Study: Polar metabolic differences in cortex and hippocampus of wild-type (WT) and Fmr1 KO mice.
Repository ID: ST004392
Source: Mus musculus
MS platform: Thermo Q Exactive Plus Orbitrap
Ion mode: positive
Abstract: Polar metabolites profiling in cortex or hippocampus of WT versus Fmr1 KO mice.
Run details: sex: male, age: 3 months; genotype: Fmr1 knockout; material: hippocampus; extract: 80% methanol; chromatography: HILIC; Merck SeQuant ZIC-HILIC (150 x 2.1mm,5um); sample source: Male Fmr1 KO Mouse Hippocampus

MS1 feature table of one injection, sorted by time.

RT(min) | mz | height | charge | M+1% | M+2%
14.71 | 203.052 | 3.7e4 | - | - | -
14.71 | 134.118 | 3.7e4 | - | - | -
14.73 | 933.496 | 1.2e5 | - | - | -
14.76 | 988.407 | 1.3e5 | - | - | -
14.76 | 139.050 | 4.6e4 | - | - | -
14.76 | 97.065 | 4.5e4 | - | - | -
14.76 | 172.097 | 4.4e4 | - | - | -
14.76 | 138.055 | 4.3e4 | - | - | -
14.76 | 238.167 | 3.5e4 | - | - | -
14.78 | 884.839 | 1.4e5 | - | - | -
14.78 | 840.499 | 8.8e4 | - | - | -
14.78 | 172.112 | 5.8e4 | - | - | -
14.78 | 216.158 | 5.4e4 | - | - | -
14.78 | 243.186 | 4.8e4 | - | - | -
14.81 | 115.070 | 4.7e4 | - | - | -
14.81 | 156.050 | 3.3e4 | - | - | -
14.83 | 933.662 | 2.3e5 | - | - | -
14.83 | 109.076 | 4.3e4 | - | - | -
14.83 | 212.087 | 3.9e4 | - | - | -
14.85 | 139.075 | 3.9e4 | - | - | -
14.85 | 202.217 | 3.9e4 | - | - | -
14.88 | 152.107 | 4.4e4 | - | - | -
14.88 | 118.083 | 3.8e4 | - | - | -
14.90 | 988.643 | 1.8e5 | - | - | -
14.93 | 884.786 | 8.9e4 | - | - | -
14.93 | 217.107 | 4.6e4 | - | - | -
14.93 | 198.185 | 3.6e4 | - | - | -
14.95 | 884.523 | 9.4e4 | - | - | -
14.95 | 374.903 | 4.7e4 | - | - | -
14.95 | 136.112 | 3.9e4 | - | - | -
14.95 | 123.117 | 3.8e4 | - | - | -
14.98 | 133.086 | 4.3e4 | - | - | -
14.98 | 155.982 | 4.2e4 | - | - | -
14.98 | 222.112 | 4.1e4 | - | - | -
15.00 | 988.406 | 9.4e4 | - | - | -
15.00 | 118.091 | 4.9e4 | - | - | -
15.00 | 212.106 | 4.4e4 | - | - | -
15.02 | 218.211 | 4.4e4 | - | - | -
15.05 | 98.072 | 4.6e4 | - | - | -
15.05 | 288.196 | 4.0e4 | - | - | -
